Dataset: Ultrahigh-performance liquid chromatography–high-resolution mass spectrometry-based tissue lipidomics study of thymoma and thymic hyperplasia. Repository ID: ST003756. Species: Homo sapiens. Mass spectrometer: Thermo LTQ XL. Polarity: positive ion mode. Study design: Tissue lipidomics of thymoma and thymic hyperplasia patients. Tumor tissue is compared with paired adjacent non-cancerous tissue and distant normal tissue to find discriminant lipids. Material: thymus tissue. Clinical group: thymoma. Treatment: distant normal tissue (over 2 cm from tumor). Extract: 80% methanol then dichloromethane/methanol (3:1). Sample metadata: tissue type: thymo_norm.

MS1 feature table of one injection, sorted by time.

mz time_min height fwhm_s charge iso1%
953.646 15.08 7.9e3 7 - -
203.927 15.08 7.3e3 8 - -
827.674 15.08 6.9e3 5 2 86
674.642 15.09 2.2e4 7 1 46
604.599 15.09 1.3e4 4 - -
828.689 15.09 9.5e3 6 1 62
1019.637 15.09 6.5e3 6 1 55
506.527 15.11 3.9e4 5 1 25
710.626 15.11 3.6e4 7 1 46
682.595 15.11 3.4e4 8 1 33
815.672 15.11 2.1e4 13 1 34
708.610 15.11 1.9e4 7 1 38
815.632 15.11 1.1e4 4 1 60
701.568 15.11 6.6e3 31 - -
565.564 15.11 5.9e3 11 - -
736.643 15.13 2.3e4 7 1 45
240.268 15.13 1.5e4 6 - -
611.642 15.13 1.0e4 7 - -
612.646 15.13 7.3e3 5 - -
762.658 15.13 6.6e3 11 1 45
637.659 15.14 7.1e4 11 1 30
828.644 15.14 9.9e3 6 1 54
558.558 15.14 9.1e3 11 1 40
266.284 15.14 6.2e3 9 - -
663.673 15.14 6.2e3 13 1 48
178.036 15.14 5.6e3 48 - -
268.299 15.16 3.2e4 12 1 16
549.569 15.16 2.0e4 12 1 35
746.626 15.16 7.0e3 37 1 58
750.637 15.16 5.7e3 17 - -
962.317 15.19 1.0e4 6 1 93
796.700 15.19 7.5e3 15 1 49
950.797 15.19 7.4e3 17 1 67
103.811 15.21 3.1e4 6 - -
103.923 15.21 2.6e4 5 - -
104.034 15.21 2.0e4 5 - -
802.629 15.21 1.3e4 9 1 60
948.281 15.21 1.3e4 7 1 92
947.282 15.21 1.0e4 6 - -
907.181 15.21 8.6e3 6 1 83
